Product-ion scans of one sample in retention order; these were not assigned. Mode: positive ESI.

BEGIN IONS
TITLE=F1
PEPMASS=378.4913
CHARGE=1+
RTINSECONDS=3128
204.2094 33
236.0938 2
239.0857 29
279.2420 22
309.8357 100
361.1477 51
END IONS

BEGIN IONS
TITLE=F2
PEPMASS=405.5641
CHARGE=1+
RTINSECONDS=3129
223.0545 12
293.1547 15
294.2733 17
295.2421 13
321.1450 15
335.2099 100
336.1792 7
353.3047 7
359.2471 19
362.2418 15
END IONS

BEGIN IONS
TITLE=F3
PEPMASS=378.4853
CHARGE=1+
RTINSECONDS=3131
242.8347 39
279.1795 90
305.0544 100
309.9909 32
331.1783 70
332.0859 53
346.0224 86
END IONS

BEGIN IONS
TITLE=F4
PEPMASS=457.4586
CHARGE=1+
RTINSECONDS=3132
261.0903 34
313.1458 100
314.1394 15
327.2192 11
335.2465 6
343.1634 11
369.2012 45
370.3367 6
411.2849 16
421.2114 5
END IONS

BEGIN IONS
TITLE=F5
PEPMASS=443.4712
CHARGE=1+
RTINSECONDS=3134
261.0529 100
262.1716 19
275.1102 23
296.3047 12
323.1683 20
345.2735 15
385.2592 59
386.2446 12
402.3078 38
425.2778 28
END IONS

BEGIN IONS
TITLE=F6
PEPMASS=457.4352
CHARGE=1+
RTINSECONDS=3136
261.0800 66
289.0922 16
313.1688 100
314.1473 10
327.2731 8
353.0421 7
369.1884 46
411.2852 11
413.3637 13
439.2932 11
END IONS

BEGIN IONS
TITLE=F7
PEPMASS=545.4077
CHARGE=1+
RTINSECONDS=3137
349.1671 9
499.3725 2
524.3659 100
524.8302 47
525.3060 9
525.8452 3
END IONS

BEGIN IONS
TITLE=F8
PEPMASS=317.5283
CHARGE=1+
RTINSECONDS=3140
228.8670 100
241.0228 66
END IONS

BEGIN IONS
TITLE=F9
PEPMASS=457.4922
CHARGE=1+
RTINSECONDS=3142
261.0904 19
262.0323 7
303.1484 4
313.1539 100
314.2221 3
343.2320 7
363.3042 4
369.1682 38
389.1274 6
419.2425 11
END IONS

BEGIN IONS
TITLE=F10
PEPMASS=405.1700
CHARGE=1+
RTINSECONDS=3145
204.0232 89
293.1044 100
302.2555 75
305.1473 52
335.1064 76
346.2119 51
359.1531 65
367.1168 73
369.0856 74
376.2414 39
END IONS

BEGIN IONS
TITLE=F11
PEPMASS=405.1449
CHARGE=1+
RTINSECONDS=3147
268.8358 19
278.1796 20
293.0417 50
302.2274 100
302.9933 19
305.2342 34
335.0578 33
359.1119 49
361.3682 19
367.1171 23
END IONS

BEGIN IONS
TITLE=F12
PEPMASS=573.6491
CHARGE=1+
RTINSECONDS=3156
349.1638 52
393.1567 95
445.3365 32
471.2897 31
526.4609 25
539.3663 100
545.3065 35
548.7529 34
569.4611 34
570.4803 38
END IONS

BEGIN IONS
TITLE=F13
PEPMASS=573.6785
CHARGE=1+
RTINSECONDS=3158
303.0231 19
315.2112 21
375.1348 39
393.0258 44
426.2107 32
446.5232 32
469.1807 46
529.3796 100
530.3203 77
564.3997 21
END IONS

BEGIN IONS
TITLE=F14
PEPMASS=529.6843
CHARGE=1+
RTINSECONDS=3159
305.1147 100
349.1375 95
429.1667 37
435.3983 33
485.3726 35
496.4331 27
507.3672 41
520.3159 24
525.8057 37
527.3655 28
END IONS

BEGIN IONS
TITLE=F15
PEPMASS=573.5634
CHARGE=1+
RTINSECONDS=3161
232.9864 45
259.1804 54
320.2428 42
349.1732 100
393.1714 97
441.3115 52
526.3464 57
529.5035 42
545.3774 56
569.3818 72
END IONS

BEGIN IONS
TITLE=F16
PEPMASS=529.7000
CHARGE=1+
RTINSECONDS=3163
229.1484 48
305.1608 91
349.0746 49
419.3357 29
420.3046 45
441.3231 40
485.4418 100
510.4943 66
526.5859 29
527.3074 32
END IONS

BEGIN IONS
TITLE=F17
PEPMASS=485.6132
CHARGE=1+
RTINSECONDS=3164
243.1896 33
383.3227 35
441.1832 38
441.4530 40
442.3865 38
446.2421 53
455.1531 54
467.3131 72
481.2945 100
483.3846 40
END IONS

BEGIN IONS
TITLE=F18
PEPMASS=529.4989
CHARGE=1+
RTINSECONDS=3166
261.0641 61
306.1061 37
346.2110 60
371.2108 26
426.0859 65
450.1169 33
462.3048 30
483.2734 38
485.3495 100
486.1871 33
END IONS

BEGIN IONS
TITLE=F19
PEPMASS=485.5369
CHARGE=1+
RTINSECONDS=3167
255.1513 49
345.1478 51
377.2420 46
402.4430 55
423.2457 97
439.4097 56
441.4112 70
480.4182 100
481.3401 95
483.3874 82
END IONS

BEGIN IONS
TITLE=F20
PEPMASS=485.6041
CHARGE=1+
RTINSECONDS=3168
204.9607 53
243.0233 76
261.1007 90
262.0756 51
283.1331 100
293.1486 40
305.2105 67
327.2421 46
441.4283 51
466.3361 43
END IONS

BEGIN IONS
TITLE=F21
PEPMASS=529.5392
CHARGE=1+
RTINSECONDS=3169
305.0091 65
313.0856 31
327.0547 33
349.1181 24
411.3671 20
462.1485 30
485.4211 100
493.2428 38
526.5104 20
527.4486 34
END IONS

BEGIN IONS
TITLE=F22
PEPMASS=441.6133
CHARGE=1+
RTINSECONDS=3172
257.1796 53
261.3042 38
286.2719 17
298.2666 4
317.1792 82
355.2036 5
373.1919 67
374.0864 100
384.1481 60
END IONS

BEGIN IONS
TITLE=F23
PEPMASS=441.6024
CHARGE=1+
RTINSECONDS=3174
205.0861 47
355.1478 33
372.1467 12
373.2782 94
373.8328 12
374.1171 100
393.1660 3
413.0228 13
423.0924 4
END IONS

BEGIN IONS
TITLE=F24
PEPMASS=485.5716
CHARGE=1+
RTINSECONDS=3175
203.0231 53
215.0540 40
260.0860 62
261.0241 96
261.2349 27
305.0694 34
318.0544 67
467.4185 46
481.2736 26
483.2816 100
END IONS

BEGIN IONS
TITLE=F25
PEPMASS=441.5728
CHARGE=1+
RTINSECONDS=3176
217.0547 100
279.0855 71
412.1422 5
END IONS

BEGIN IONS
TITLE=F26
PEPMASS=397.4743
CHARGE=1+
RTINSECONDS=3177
240.0643 69
250.0754 95
268.0101 43
278.3042 91
296.0477 100
314.1798 41
360.1795 63
369.1592 44
379.3348 84
380.2421 59
END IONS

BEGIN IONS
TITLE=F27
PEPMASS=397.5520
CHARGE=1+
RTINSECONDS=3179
231.1793 26
240.0483 25
268.1242 100
273.0242 67
296.1087 30
314.2192 58
321.2991 3
332.2114 54
359.3982 43
379.4610 39
END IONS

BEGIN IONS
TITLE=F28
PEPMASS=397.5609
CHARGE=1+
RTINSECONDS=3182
240.0533 43
268.0709 100
296.1379 40
314.0255 33
361.1163 12
369.1663 2
379.4041 65
380.2416 51
END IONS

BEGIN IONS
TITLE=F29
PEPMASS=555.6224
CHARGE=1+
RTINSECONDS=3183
303.0714 15
359.2089 35
401.2930 72
457.2825 66
515.8672 28
521.7478 15
525.3674 16
551.4719 22
552.3443 100
552.9608 24
END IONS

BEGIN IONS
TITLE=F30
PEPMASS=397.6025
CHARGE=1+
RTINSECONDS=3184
240.0283 84
267.0232 41
268.1108 100
296.0779 43
314.0592 91
314.2377 23
369.1800 30
379.3443 34
380.2758 33
382.1815 15
END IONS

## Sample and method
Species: Salinispora
MS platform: amaZon X
Study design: Crude extracts of Salinispora isolates recovered from Brazil were profiled by LC-MS/MS to explore their secondary metabolites. The runs are one extract per isolate, with no treatment comparison.
Preparation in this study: Crude extracts of Salinispora cultures analysed by LC-MS/MS in positive mode on an amaZon X ion-trap instrument.
Sample: method: positive mode, amaZon X ion trap; material: crude extract of culture
Data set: Salinispora species from Brazil
Tags: Salinispora, saliniketal
MassIVE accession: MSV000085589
